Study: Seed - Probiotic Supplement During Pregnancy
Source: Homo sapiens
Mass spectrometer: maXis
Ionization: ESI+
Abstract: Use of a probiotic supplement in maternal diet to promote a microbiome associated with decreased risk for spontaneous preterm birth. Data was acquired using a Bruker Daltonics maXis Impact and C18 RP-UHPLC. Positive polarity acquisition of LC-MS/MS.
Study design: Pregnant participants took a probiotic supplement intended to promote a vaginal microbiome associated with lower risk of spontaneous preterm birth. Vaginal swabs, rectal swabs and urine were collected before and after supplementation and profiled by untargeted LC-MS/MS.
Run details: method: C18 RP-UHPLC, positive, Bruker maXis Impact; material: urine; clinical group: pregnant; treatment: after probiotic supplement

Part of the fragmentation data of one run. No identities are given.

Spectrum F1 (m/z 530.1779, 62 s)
mz 146.061 intensity 15 | mz 188.072 intensity 100 | mz 189.075 intensity 12 | mz 205.099 intensity 16

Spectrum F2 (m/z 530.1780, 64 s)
mz 146.061 intensity 14 | mz 188.072 intensity 100 | mz 189.076 intensity 13 | mz 205.098 intensity 14

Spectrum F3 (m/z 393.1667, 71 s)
mz 146.061 intensity 29 | mz 188.072 intensity 100 | mz 189.074 intensity 10 | mz 205.098 intensity 14 | mz 211.059 intensity 18

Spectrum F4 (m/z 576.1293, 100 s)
mz 105.034 intensity 5 | mz 174.024 intensity 38 | mz 180.067 intensity 5 | mz 192.035 intensity 39 | mz 210.045 intensity 33 | mz 218.014 intensity 82 | mz 219.017 intensity 8 | mz 228.056 intensity 12 | mz 236.024 intensity 100 | mz 237.028 intensity 8 | mz 254.035 intensity 88 | mz 255.038 intensity 7 | mz 272.046 intensity 15 | mz 309.092 intensity 20 | mz 327.102 intensity 38 | mz 328.106 intensity 7 | mz 340.053 intensity 4 | mz 345.113 intensity 22 | mz 346.117 intensity 5 | mz 353.081 intensity 11 | mz 358.060 intensity 6 | mz 371.093 intensity 12 | mz 383.082 intensity 5 | mz 397.071 intensity 96 | mz 398.075 intensity 21 | mz 415.081 intensity 80 | mz 416.085 intensity 20

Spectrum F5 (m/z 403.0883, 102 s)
mz 105.034 intensity 12 | mz 223.096 intensity 5 | mz 224.031 intensity 100 | mz 225.034 intensity 12 | mz 295.101 intensity 6

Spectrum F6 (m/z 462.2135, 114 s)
mz 133.066 intensity 11 | mz 144.084 intensity 16 | mz 157.066 intensity 8 | mz 173.097 intensity 4 | mz 197.096 intensity 16 | mz 199.113 intensity 100 | mz 200.117 intensity 27 | mz 209.096 intensity 8 | mz 211.111 intensity 5 | mz 213.130 intensity 11 | mz 225.130 intensity 12 | mz 227.148 intensity 4 | mz 251.145 intensity 55 | mz 252.146 intensity 14 | mz 268.173 intensity 9 | mz 269.155 intensity 43 | mz 270.157 intensity 10 | mz 286.183 intensity 26 | mz 287.185 intensity 11 | mz 462.211 intensity 18

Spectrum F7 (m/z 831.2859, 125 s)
mz 259.077 intensity 29 | mz 260.082 intensity 5 | mz 277.086 intensity 31 | mz 309.082 intensity 8 | mz 344.130 intensity 26 | mz 345.128 intensity 6 | mz 395.130 intensity 4 | mz 435.124 intensity 5 | mz 479.198 intensity 19 | mz 480.199 intensity 5 | mz 523.187 intensity 14 | mz 524.188 intensity 5 | mz 567.177 intensity 100 | mz 568.180 intensity 29 | mz 569.177 intensity 4

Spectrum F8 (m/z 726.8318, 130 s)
mz 129.104 intensity 7 | mz 155.087 intensity 10 | mz 171.080 intensity 26 | mz 173.093 intensity 24 | mz 188.104 intensity 7 | mz 201.090 intensity 17 | mz 202.088 intensity 10 | mz 230.117 intensity 10 | mz 232.988 intensity 11 | mz 240.101 intensity 16 | mz 258.111 intensity 25 | mz 259.107 intensity 6 | mz 286.141 intensity 20 | mz 287.104 intensity 10 | mz 300.119 intensity 17 | mz 309.088 intensity 9 | mz 317.143 intensity 14 | mz 327.130 intensity 23 | mz 328.135 intensity 9 | mz 345.143 intensity 34 | mz 383.195 intensity 32 | mz 470.228 intensity 8 | mz 497.238 intensity 8 | mz 515.210 intensity 7 | mz 550.258 intensity 6 | mz 554.769 intensity 36 | mz 555.265 intensity 37 | mz 555.763 intensity 10 | mz 568.272 intensity 9 | mz 598.289 intensity 8 | mz 683.321 intensity 7 | mz 683.817 intensity 9 | mz 708.804 intensity 5 | mz 717.829 intensity 8 | mz 726.829 intensity 100

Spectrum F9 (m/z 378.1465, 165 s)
mz 261.131 intensity 9 | mz 319.137 intensity 100 | mz 320.141 intensity 14 | mz 378.147 intensity 23

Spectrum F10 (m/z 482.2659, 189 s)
mz 85.028 intensity 6 | mz 113.027 intensity 6 | mz 133.067 intensity 15 | mz 137.062 intensity 6 | mz 157.103 intensity 7 | mz 161.097 intensity 6 | mz 182.096 intensity 19 | mz 191.143 intensity 6 | mz 195.118 intensity 6 | mz 199.151 intensity 18 | mz 203.072 intensity 40 | mz 208.076 intensity 7 | mz 226.087 intensity 76 | mz 227.089 intensity 13 | mz 228.103 intensity 28 | mz 229.107 intensity 7 | mz 232.191 intensity 5 | mz 233.120 intensity 5 | mz 251.141 intensity 8 | mz 251.182 intensity 12 | mz 268.207 intensity 12 | mz 269.155 intensity 15 | mz 269.192 intensity 28 | mz 270.162 intensity 6 | mz 270.198 intensity 6 | mz 286.219 intensity 10 | mz 287.216 intensity 7 | mz 303.127 intensity 6 | mz 304.153 intensity 11 | mz 304.228 intensity 34 | mz 305.233 intensity 5 | mz 307.154 intensity 5 | mz 310.162 intensity 7 | mz 480.260 intensity 31 | mz 480.330 intensity 7 | mz 482.264 intensity 100

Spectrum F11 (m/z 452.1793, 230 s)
mz 86.098 intensity 11 | mz 141.019 intensity 4 | mz 278.176 intensity 100 | mz 279.180 intensity 11

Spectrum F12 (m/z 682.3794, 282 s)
mz 95.086 intensity 5 | mz 97.067 intensity 5 | mz 141.020 intensity 13 | mz 145.101 intensity 6 | mz 177.040 intensity 6 | mz 199.023 intensity 5 | mz 204.088 intensity 6 | mz 223.095 intensity 4 | mz 321.167 intensity 5 | mz 506.348 intensity 100 | mz 507.351 intensity 41 | mz 622.027 intensity 10 | mz 682.377 intensity 35
